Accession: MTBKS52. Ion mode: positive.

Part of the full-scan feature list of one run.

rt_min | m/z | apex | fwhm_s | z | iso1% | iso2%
16.23 | 406.342 | 2.8e1 | 10 | - | - | -
16.23 | 512.530 | 1.9e1 | 4 | - | - | -
16.23 | 112.089 | 1.6e1 | 16 | - | - | -
16.24 | 595.606 | 2.9e1 | 4 | - | - | -
16.24 | 140.999 | 2.5e1 | 7 | - | - | -
16.24 | 541.554 | 1.7e1 | 4 | - | - | -
16.24 | 113.016 | 1.5e1 | 6 | - | - | -
16.24 | 482.465 | 1.5e1 | 6 | - | - | -
16.24 | 147.938 | 1.4e1 | 5 | - | - | -
16.24 | 576.564 | 3.2e1 | 8 | - | - | -
16.24 | 623.636 | 2.4e1 | 6 | - | - | -
16.24 | 182.192 | 1.9e1 | 4 | - | - | -
16.24 | 697.645 | 1.2e1 | 4 | - | - | -
16.25 | 649.132 | 3.0e1 | 3 | - | - | -
16.25 | 551.536 | 2.2e1 | 3 | - | - | -
16.25 | 722.675 | 1.4e1 | 6 | - | - | -
16.26 | 618.596 | 3.5e1 | 8 | - | - | -
16.26 | 647.609 | 2.4e1 | 4 | - | - | -
16.26 | 373.110 | 2.3e1 | 3 | - | - | -
16.26 | 686.652 | 1.7e1 | 3 | - | - | -
16.26 | 547.515 | 1.6e1 | 3 | - | - | -
16.26 | 515.456 | 5.1e0 | 5 | - | - | -
16.27 | 562.525 | 3.0e1 | 3 | - | - | -
16.27 | 659.636 | 2.2e1 | 4 | - | - | -
16.27 | 663.652 | 2.1e1 | 4 | - | - | -
16.27 | 217.105 | 1.6e1 | 3 | - | - | -
16.27 | 453.800 | 1.3e1 | 5 | - | - | -
16.28 | 507.486 | 8.1e0 | 6 | - | - | -
16.28 | 101.512 | 8.1e0 | 9 | - | - | -
16.28 | 555.472 | 7.2e0 | 6 | - | - | -
16.29 | 564.558 | 3.9e1 | 5 | - | - | -
16.29 | 636.639 | 3.7e1 | 5 | - | - | -
16.29 | 540.548 | 3.1e1 | 11 | - | - | -
16.29 | 538.532 | 2.9e1 | 7 | - | - | -
16.29 | 549.522 | 1.6e1 | 4 | - | - | -
16.29 | 284.928 | 1.2e1 | 5 | - | - | -
16.29 | 929.233 | 7.1e0 | 4 | - | - | -
16.30 | 566.574 | 3.7e1 | 3 | - | - | -
16.30 | 660.645 | 3.0e1 | 3 | - | - | -
16.30 | 336.328 | 2.5e1 | 3 | - | - | -
16.30 | 688.684 | 2.1e1 | 5 | - | - | -
16.30 | 406.332 | 1.9e1 | 5 | - | - | -
16.30 | 533.490 | 1.6e1 | 3 | - | - | -
16.30 | 223.999 | 1.4e1 | 5 | - | - | -
16.30 | 236.174 | 8.1e0 | 5 | - | - | -
16.30 | 141.003 | 2.1e1 | 5 | - | - | -
16.30 | 669.615 | 1.2e1 | 3 | - | - | -
16.30 | 105.958 | 1.2e1 | 4 | - | - | -
16.30 | 675.654 | 1.1e1 | 3 | - | - | -
16.30 | 768.760 | 8.1e0 | 5 | - | - | -
16.31 | 139.991 | 3.6e1 | 9 | - | - | -
16.31 | 619.609 | 2.5e1 | 4 | - | - | -
16.31 | 588.549 | 2.3e1 | 2 | - | - | -
16.31 | 572.544 | 1.3e1 | 5 | - | - | -
16.31 | 735.711 | 6.1e0 | 5 | - | - | -
16.32 | 102.129 | 3.1e1 | 9 | - | - | -
16.32 | 484.500 | 2.1e1 | 5 | - | - | -
16.32 | 605.572 | 2.0e1 | 3 | - | - | -
16.32 | 413.278 | 2.0e1 | 6 | - | - | -
16.32 | 615.567 | 2.0e1 | 6 | - | - | -
16.32 | 112.524 | 1.1e1 | 5 | - | - | -
16.33 | 632.610 | 3.3e1 | 15 | - | - | -
16.33 | 103.962 | 2.5e1 | 14 | - | - | -
16.33 | 141.987 | 1.9e1 | 5 | - | - | -
16.33 | 136.026 | 1.4e1 | 4 | - | - | -
16.33 | 215.135 | 1.2e1 | 3 | - | - | -
16.34 | 575.540 | 1.8e1 | 3 | - | - | -
16.34 | 149.025 | 1.6e1 | 4 | - | - | -
16.34 | 525.533 | 1.3e1 | 4 | - | - | -
16.34 | 186.983 | 1.2e1 | 7 | - | - | -
16.34 | 301.165 | 9.1e0 | 4 | - | - | -
16.34 | 229.150 | 9.1e0 | 7 | - | - | -
16.34 | 173.084 | 9.1e0 | 4 | - | - | -
16.35 | 593.589 | 3.2e1 | 4 | - | - | -
16.35 | 243.887 | 2.5e1 | 3 | - | - | -
16.35 | 640.673 | 1.1e1 | 5 | - | - | -
16.35 | 732.730 | 1.1e1 | 6 | - | - | -
16.35 | 145.958 | 1.1e1 | 4 | - | - | -
16.35 | 693.597 | 7.1e0 | 4 | - | - | -
16.35 | 588.555 | 2.6e1 | 3 | - | - | -
16.35 | 508.492 | 2.0e1 | 4 | - | - | -
16.35 | 733.672 | 9.4e0 | 3 | - | - | -
16.36 | 606.593 | 3.9e1 | 3 | - | - | -
16.36 | 596.613 | 3.2e1 | 8 | - | - | -
16.36 | 548.527 | 2.8e1 | 6 | - | - | -
16.36 | 650.673 | 2.8e1 | 7 | - | - | -
16.36 | 638.677 | 1.9e1 | 4 | - | - | -
16.36 | 656.620 | 1.8e1 | 7 | - | - | -
16.36 | 495.478 | 1.2e1 | 4 | - | - | -
16.37 | 608.629 | 4.0e1 | 4 | - | - | -
16.37 | 634.634 | 3.5e1 | 8 | - | - | -
16.37 | 622.638 | 3.2e1 | 6 | - | - | -
16.37 | 637.642 | 2.8e1 | 8 | - | - | -
16.37 | 551.539 | 2.2e1 | 8 | - | - | -
16.37 | 600.545 | 2.0e1 | 5 | - | - | -
16.37 | 111.519 | 1.8e1 | 9 | - | - | -
16.37 | 613.553 | 1.3e1 | 7 | - | - | -
16.37 | 112.519 | 1.1e1 | 3 | - | - | -
16.38 | 550.537 | 3.5e1 | 12 | - | - | -
16.38 | 273.173 | 2.8e1 | 9 | - | - | -
16.38 | 563.543 | 2.0e1 | 8 | - | - | -
16.38 | 645.607 | 1.9e1 | 7 | - | - | -
16.38 | 250.175 | 1.1e1 | 6 | - | - | -
16.39 | 105.958 | 1.3e1 | 4 | - | - | -
16.39 | 113.020 | 1.1e1 | 4 | - | - | -
16.40 | 578.566 | 3.5e1 | 4 | - | - | -
16.40 | 638.663 | 2.8e1 | 3 | - | - | -
16.40 | 621.615 | 2.7e1 | 4 | - | - | -
16.40 | 648.638 | 2.6e1 | 4 | - | - | -
16.40 | 217.111 | 2.0e1 | 3 | - | - | -
16.40 | 542.574 | 1.2e1 | 3 | - | - | -
16.41 | 526.536 | 2.5e1 | 5 | - | - | -
16.41 | 141.958 | 1.1e1 | 4 | - | - | -
16.41 | 129.988 | 7.1e0 | 8 | - | - | -
16.41 | 636.636 | 3.6e1 | 6 | - | - | -
16.41 | 184.990 | 3.5e1 | 5 | - | - | -
16.41 | 143.966 | 3.3e1 | 9 | - | - | -
16.41 | 593.582 | 3.1e1 | 4 | - | - | -
16.41 | 619.605 | 2.8e1 | 3 | - | - | -
16.41 | 630.596 | 2.7e1 | 11 | - | - | -
16.41 | 643.609 | 2.2e1 | 3 | - | - | -
16.41 | 336.336 | 1.7e1 | 3 | - | - | -
16.41 | 714.690 | 1.3e1 | 3 | - | - | -
16.41 | 698.664 | 1.3e1 | 6 | - | - | -
16.41 | 723.700 | 1.0e1 | 4 | - | - | -
16.42 | 605.580 | 2.7e1 | 5 | - | - | -
16.42 | 635.620 | 2.5e1 | 8 | - | - | -
16.42 | 644.606 | 2.4e1 | 6 | - | - | -
16.42 | 611.629 | 1.7e1 | 5 | - | - | -
16.42 | 384.358 | 1.1e1 | 4 | - | - | -
16.42 | 228.197 | 4.1e0 | 4 | - | - | -
16.43 | 633.607 | 2.3e1 | 6 | - | - | -
16.43 | 617.573 | 2.2e1 | 6 | - | - | -
16.43 | 676.676 | 2.1e1 | 5 | - | - | -
16.43 | 147.938 | 1.7e1 | 7 | - | - | -
16.43 | 149.941 | 1.2e1 | 5 | - | - | -
16.43 | 145.953 | 1.1e1 | 7 | - | - | -
16.43 | 142.996 | 8.1e0 | 4 | - | - | -
16.44 | 663.655 | 2.7e1 | 4 | - | - | -
16.44 | 508.481 | 1.9e1 | 5 | - | - | -
16.44 | 111.524 | 1.8e1 | 5 | - | - | -
16.44 | 339.350 | 1.6e1 | 3 | - | - | -
16.44 | 259.153 | 9.0e0 | 3 | - | - | -
16.45 | 607.599 | 3.0e1 | 4 | - | - | -
16.45 | 554.566 | 2.6e1 | 5 | - | - | -
16.45 | 595.594 | 2.4e1 | 6 | - | - | -
16.45 | 215.124 | 1.6e1 | 5 | - | - | -
16.45 | 498.510 | 1.5e1 | 4 | - | - | -
16.45 | 480.452 | 1.2e1 | 3 | - | - | -
16.45 | 530.474 | 9.4e0 | 10 | - | - | -
16.46 | 413.278 | 2.1e1 | 5 | - | - | -
16.46 | 507.469 | 1.3e1 | 7 | - | - | -
16.46 | 171.151 | 1.1e1 | 6 | - | - | -
16.46 | 170.102 | 1.6e1 | 9 | - | - | -
16.46 | 545.482 | 1.4e1 | 7 | - | - | -
16.47 | 596.614 | 3.4e1 | 4 | - | - | -
16.47 | 182.194 | 2.6e1 | 13 | - | - | -
16.47 | 243.886 | 2.3e1 | 6 | - | - | -
16.47 | 642.606 | 2.1e1 | 6 | - | - | -
16.48 | 578.567 | 3.6e1 | 10 | - | - | -
16.48 | 139.989 | 3.4e1 | 11 | - | - | -
16.48 | 656.614 | 2.0e1 | 7 | - | - | -
16.48 | 102.093 | 1.4e1 | 4 | - | - | -
16.48 | 519.456 | 1.2e1 | 4 | - | - | -
16.49 | 568.585 | 3.9e1 | 4 | - | - | -
16.49 | 611.204 | 3.5e1 | 3 | - | - | -
16.49 | 660.633 | 3.1e1 | 15 | - | - | -
16.49 | 562.549 | 2.1e1 | 4 | - | - | -
16.49 | 537.524 | 1.4e1 | 5 | - | - | -
16.49 | 716.209 | 7.1e0 | 4 | - | - | -
16.50 | 648.638 | 3.2e1 | 5 | - | - | -
16.50 | 604.583 | 2.9e1 | 4 | - | - | -
16.50 | 646.622 | 2.8e1 | 12 | - | - | -
16.50 | 619.608 | 2.2e1 | 4 | - | - | -
16.50 | 724.671 | 1.6e1 | 4 | - | - | -
16.50 | 708.652 | 1.2e1 | 5 | - | - | -
16.51 | 653.598 | 1.8e1 | 4 | - | - | -
16.51 | 553.565 | 1.8e1 | 6 | - | - | -
16.52 | 566.562 | 3.2e1 | 3 | - | - | -
16.52 | 103.958 | 2.5e1 | 25 | - | - | -
16.52 | 723.655 | 1.0e1 | 5 | - | - | -
16.52 | 712.659 | 1.0e1 | 6 | - | - | -
16.52 | 265.971 | 8.4e0 | 5 | - | - | -
16.52 | 577.549 | 3.1e1 | 5 | - | - | -
16.52 | 612.189 | 1.9e1 | 3 | - | - | -
16.52 | 112.088 | 1.5e1 | 6 | - | - | -
16.52 | 498.505 | 1.3e1 | 6 | - | - | -
16.52 | 124.093 | 1.3e1 | 2 | - | - | -
16.52 | 541.562 | 1.0e1 | 5 | - | - | -
16.52 | 245.883 | 9.1e0 | 6 | - | - | -
16.53 | 605.587 | 2.8e1 | 3 | - | - | -
16.53 | 538.541 | 2.6e1 | 3 | - | - | -
16.53 | 701.658 | 1.2e1 | 4 | - | - | -
16.54 | 634.626 | 3.6e1 | 6 | - | - | -
16.54 | 588.562 | 2.9e1 | 8 | - | - | -
16.54 | 593.588 | 2.8e1 | 10 | - | - | -
16.54 | 250.182 | 1.6e1 | 9 | - | - | -
16.55 | 644.606 | 2.7e1 | 4 | - | - | -
16.56 | 406.340 | 2.5e1 | 3 | - | - | -
16.56 | 540.543 | 2.4e1 | 11 | - | - | -
16.56 | 570.493 | 1.8e1 | 5 | - | - | -
16.56 | 539.533 | 1.6e1 | 4 | - | - | -
16.56 | 243.891 | 1.5e1 | 8 | - | - | -
16.57 | 594.599 | 3.8e1 | 5 | - | - | -
16.57 | 184.989 | 2.6e1 | 8 | - | - | -
16.57 | 526.538 | 2.3e1 | 12 | - | - | -
16.57 | 536.519 | 2.1e1 | 5 | - | - | -
16.57 | 560.520 | 1.9e1 | 7 | - | - | -
16.57 | 598.514 | 1.3e1 | 6 | - | - | -
16.57 | 696.659 | 1.1e1 | 4 | - | - | -
16.57 | 186.984 | 1.0e1 | 9 | - | - | -
16.57 | 661.633 | 2.4e1 | 11 | - | - | -
16.57 | 633.614 | 2.4e1 | 5 | - | - | -
16.57 | 689.653 | 2.2e1 | 5 | - | - | -
16.57 | 569.583 | 1.6e1 | 11 | - | - | -
16.57 | 612.626 | 1.3e1 | 5 | - | - | -
16.58 | 182.193 | 3.4e1 | 9 | - | - | -
16.58 | 112.021 | 2.5e1 | 9 | - | - | -
16.58 | 567.561 | 2.4e1 | 4 | - | - | -
16.58 | 548.511 | 2.1e1 | 4 | - | - | -
16.58 | 631.588 | 1.9e1 | 4 | - | - | -
16.58 | 699.605 | 1.3e1 | 5 | - | - | -
16.58 | 149.935 | 9.1e0 | 5 | - | - | -
16.58 | 498.522 | 8.1e0 | 5 | - | - | -
16.58 | 185.112 | 5.1e0 | 4 | - | - | -
16.59 | 523.507 | 1.5e1 | 7 | - | - | -
16.59 | 111.522 | 1.4e1 | 11 | - | - | -
16.59 | 443.333 | 1.3e1 | 3 | - | - | -
16.59 | 136.028 | 1.3e1 | 10 | - | - | -
16.60 | 648.645 | 3.4e1 | 5 | - | - | -
16.60 | 630.592 | 2.8e1 | 4 | - | - | -
16.60 | 553.549 | 2.1e1 | 6 | - | - | -
16.60 | 105.959 | 1.2e1 | 4 | - | - | -
16.61 | 580.572 | 3.7e1 | 6 | - | - | -
16.61 | 538.537 | 3.1e1 | 4 | - | - | -
16.61 | 568.581 | 2.9e1 | 6 | - | - | -
16.61 | 591.578 | 2.6e1 | 6 | - | - | -
16.61 | 662.649 | 2.5e1 | 9 | - | - | -
16.61 | 581.577 | 2.3e1 | 7 | - | - | -
16.61 | 637.624 | 2.3e1 | 8 | - | - | -
16.61 | 522.509 | 1.9e1 | 8 | - | - | -
16.61 | 593.454 | 1.5e1 | 9 | - | - | -
16.61 | 628.582 | 1.4e1 | 4 | - | - | -
16.61 | 713.651 | 8.1e0 | 5 | - | - | -
16.62 | 624.652 | 2.1e1 | 5 | - | - | -
16.62 | 647.640 | 2.0e1 | 3 | - | - | -
16.62 | 623.641 | 1.9e1 | 7 | - | - | -
16.62 | 665.676 | 1.5e1 | 5 | - | - | -
16.62 | 494.483 | 1.2e1 | 6 | - | - | -
16.63 | 562.544 | 2.4e1 | 5 | - | - | -
16.63 | 674.644 | 2.2e1 | 3 | - | - | -
16.63 | 574.525 | 1.8e1 | 5 | - | - | -
16.63 | 601.550 | 1.6e1 | 7 | - | - | -
16.63 | 547.512 | 1.1e1 | 5 | - | - | -
16.63 | 257.146 | 8.1e0 | 4 | - | - | -
16.63 | 273.170 | 3.0e1 | 5 | - | - | -
16.63 | 623.614 | 2.4e1 | 6 | - | - | -
16.63 | 570.484 | 1.3e1 | 5 | - | - | -
16.63 | 740.710 | 9.1e0 | 3 | - | - | -
16.64 | 506.472 | 7.9e0 | 5 | - | - | -
16.64 | 745.715 | 7.4e0 | 4 | - | - | -
16.65 | 551.531 | 2.1e1 | 4 | - | - | -
16.65 | 714.692 | 1.4e1 | 3 | - | - | -
16.65 | 149.929 | 1.3e1 | 6 | - | - | -
16.66 | 536.528 | 2.5e1 | 4 | - | - | -
16.66 | 139.992 | 1.5e1 | 3 | - | - | -
16.66 | 521.486 | 1.3e1 | 3 | - | - | -
16.66 | 655.588 | 1.2e1 | 4 | - | - | -
16.66 | 147.936 | 9.1e0 | 3 | - | - | -
16.67 | 691.702 | 1.2e1 | 4 | - | - | -
16.68 | 638.663 | 2.6e1 | 4 | - | - | -
16.68 | 684.653 | 1.9e1 | 4 | - | - | -
16.68 | 171.158 | 1.1e1 | 4 | - | - | -
16.68 | 604.591 | 3.1e1 | 8 | - | - | -
16.68 | 650.668 | 3.1e1 | 4 | - | - | -
16.68 | 143.963 | 1.7e1 | 7 | - | - | -
16.68 | 627.564 | 1.6e1 | 2 | - | - | -
16.68 | 514.524 | 5.1e0 | 3 | - | - | -
16.69 | 580.577 | 3.9e1 | 3 | - | - | -
16.69 | 634.633 | 3.0e1 | 4 | - | - | -
16.69 | 508.490 | 1.8e1 | 5 | - | - | -
16.69 | 573.523 | 1.8e1 | 4 | - | - | -
16.69 | 112.121 | 9.1e0 | 4 | - | - | -
16.69 | 739.686 | 9.1e0 | 4 | - | - | -
16.69 | 407.325 | 5.9e0 | 4 | - | - | -
16.70 | 102.130 | 3.9e1 | 20 | - | - | -
16.70 | 596.608 | 3.3e1 | 5 | - | - | -
16.70 | 574.547 | 2.0e1 | 4 | - | - | -
16.71 | 359.236 | 1.2e1 | 4 | - | - | -
16.71 | 124.087 | 9.1e0 | 6 | - | - | -
16.72 | 603.575 | 2.4e1 | 10 | - | - | -
16.72 | 664.686 | 1.9e1 | 6 | - | - | -
16.72 | 724.700 | 1.8e1 | 7 | - | - | -
16.72 | 215.134 | 1.8e1 | 5 | - | - | -
16.73 | 692.695 | 2.3e1 | 5 | - | - | -
16.73 | 567.574 | 2.1e1 | 5 | - | - | -
16.73 | 589.550 | 1.8e1 | 6 | - | - | -
16.73 | 712.668 | 1.0e1 | 6 | - | - | -
16.74 | 648.644 | 2.9e1 | 6 | - | - | -
16.74 | 394.308 | 2.8e1 | 4 | - | - | -
16.74 | 623.624 | 2.4e1 | 5 | - | - | -
16.74 | 564.550 | 2.4e1 | 4 | - | - | -
16.74 | 722.690 | 2.2e1 | 4 | - | - | -
16.74 | 629.609 | 1.6e1 | 3 | - | - | -
16.74 | 534.514 | 1.6e1 | 3 | - | - | -
16.74 | 112.090 | 1.6e1 | 4 | - | - | -
16.74 | 129.991 | 1.4e1 | 13 | - | - | -
16.74 | 633.623 | 3.1e1 | 6 | - | - | -
16.74 | 392.295 | 2.9e1 | 3 | - | - | -
16.74 | 636.652 | 2.7e1 | 4 | - | - | -
16.75 | 608.615 | 3.7e1 | 7 | 1 | 63 | -
16.75 | 603.563 | 2.3e1 | 6 | - | - | -
16.75 | 643.579 | 1.6e1 | 3 | - | - | -
16.75 | 520.484 | 1.5e1 | 4 | - | - | -
16.75 | 136.023 | 1.1e1 | 3 | - | - | -
16.75 | 173.078 | 1.0e1 | 3 | - | - | -
16.75 | 157.085 | 1.0e1 | 5 | - | - | -
16.75 | 519.477 | 9.1e0 | 8 | - | - | -
16.76 | 588.538 | 2.8e1 | 7 | - | - | -
16.76 | 678.683 | 2.1e1 | 5 | - | - | -
16.76 | 537.521 | 1.6e1 | 5 | - | - | -
16.76 | 673.629 | 1.4e1 | 4 | - | - | -
16.77 | 624.637 | 3.1e1 | 4 | - | - | -
16.77 | 716.695 | 2.0e1 | 3 | - | - | -
16.77 | 601.537 | 1.8e1 | 4 | - | - | -
16.77 | 685.652 | 1.5e1 | 5 | - | - | -
16.77 | 713.641 | 8.1e0 | 6 | - | - | -
16.78 | 618.593 | 3.5e1 | 4 | - | - | -
16.78 | 215.128 | 1.5e1 | 3 | - | - | -
16.78 | 702.597 | 1.3e1 | 4 | - | - | -
16.78 | 167.034 | 8.1e0 | 6 | - | - | -
16.79 | 414.283 | 3.4e1 | 4 | - | - | -
16.79 | 646.632 | 2.9e1 | 5 | - | - | -
16.79 | 637.646 | 2.4e1 | 8 | - | - | -
16.79 | 546.499 | 1.8e1 | 8 | - | - | -
16.79 | 147.934 | 1.3e1 | 13 | - | - | -
16.79 | 620.621 | 3.8e1 | 5 | - | - | -
16.79 | 217.109 | 2.2e1 | 15 | - | - | -
16.79 | 600.545 | 1.6e1 | 11 | - | - | -
16.79 | 663.494 | 8.1e0 | 4 | - | - | -
16.80 | 664.679 | 2.8e1 | 4 | - | - | -
16.80 | 572.527 | 2.0e1 | 4 | - | - | -
16.80 | 539.540 | 1.9e1 | 3 | - | - | -
16.80 | 550.179 | 1.1e1 | 3 | - | - | -
16.81 | 637.625 | 2.7e1 | 9 | - | - | -
16.81 | 550.541 | 2.6e1 | 4 | - | - | -
16.81 | 532.491 | 1.5e1 | 5 | - | - | -
16.81 | 740.707 | 1.1e1 | 4 | - | - | -
16.82 | 608.620 | 3.7e1 | 5 | - | - | -
16.82 | 634.630 | 3.3e1 | 9 | - | - | -
16.82 | 593.589 | 2.7e1 | 4 | - | - | -
16.82 | 526.532 | 2.1e1 | 5 | - | - | -
16.82 | 601.549 | 2.1e1 | 5 | - | - | -
16.82 | 103.961 | 1.9e1 | 9 | - | - | -
16.82 | 549.510 | 1.8e1 | 4 | - | - | -
16.82 | 173.083 | 1.1e1 | 5 | - | - | -
16.82 | 257.143 | 9.1e0 | 5 | - | - | -
16.83 | 590.562 | 2.9e1 | 5 | - | - | -
16.83 | 338.342 | 2.8e1 | 4 | - | - | -
16.83 | 551.533 | 2.5e1 | 3 | - | - | -
16.84 | 632.617 | 3.5e1 | 11 | - | - | -
16.84 | 562.530 | 3.0e1 | 5 | - | - | -
16.85 | 622.632 | 3.8e1 | 7 | - | - | -
16.85 | 631.603 | 2.3e1 | 7 | - | - | -
16.85 | 591.574 | 2.0e1 | 7 | - | - | -
16.85 | 553.551 | 1.8e1 | 5 | - | - | -
16.85 | 681.602 | 1.6e1 | 7 | - | - | -
16.85 | 649.644 | 2.6e1 | 5 | - | - | -
16.85 | 696.677 | 1.8e1 | 5 | - | - | -
16.85 | 559.501 | 1.2e1 | 4 | - | - | -
16.85 | 259.162 | 1.1e1 | 6 | - | - | -
16.85 | 541.131 | 1.1e1 | 3 | - | - | -
16.85 | 157.091 | 1.0e1 | 3 | - | - | -
16.85 | 730.593 | 5.1e0 | 5 | - | - | -
16.86 | 182.192 | 3.2e1 | 8 | - | - | -
16.86 | 621.620 | 2.6e1 | 7 | - | - | -
16.86 | 605.590 | 2.6e1 | 8 | - | - | -
16.86 | 548.529 | 2.3e1 | 5 | - | - | -
16.86 | 656.607 | 2.2e1 | 7 | - | - | -
16.86 | 540.553 | 2.1e1 | 12 | - | - | -
16.86 | 748.753 | 1.8e1 | 5 | - | - | -
16.86 | 511.508 | 1.1e1 | 5 | - | - | -
16.87 | 620.608 | 3.8e1 | 12 | - | - | -
16.87 | 650.664 | 3.5e1 | 7 | - | - | -
16.87 | 609.608 | 2.8e1 | 14 | - | - | -
16.87 | 579.570 | 2.7e1 | 6 | - | - | -
16.87 | 577.555 | 2.3e1 | 4 | - | - | -
16.87 | 537.516 | 1.6e1 | 4 | - | - | -
16.87 | 112.018 | 1.5e1 | 5 | - | - | -
16.87 | 656.598 | 1.4e1 | 4 | - | - | -
16.88 | 616.583 | 3.7e1 | 6 | 1 | 55 | -
16.88 | 564.551 | 2.9e1 | 4 | - | - | -
16.88 | 510.511 | 2.0e1 | 9 | - | - | -
16.88 | 136.027 | 9.3e0 | 3 | - | - | -
16.89 | 598.605 | 1.9e1 | 3 | - | - | -
16.89 | 157.086 | 1.6e1 | 6 | - | - | -
16.89 | 112.091 | 1.2e1 | 3 | - | - | -
16.89 | 537.174 | 7.1e0 | 5 | - | - | -
16.90 | 273.175 | 3.5e1 | 3 | - | - | -
16.90 | 562.544 | 2.4e1 | 6 | - | - | -
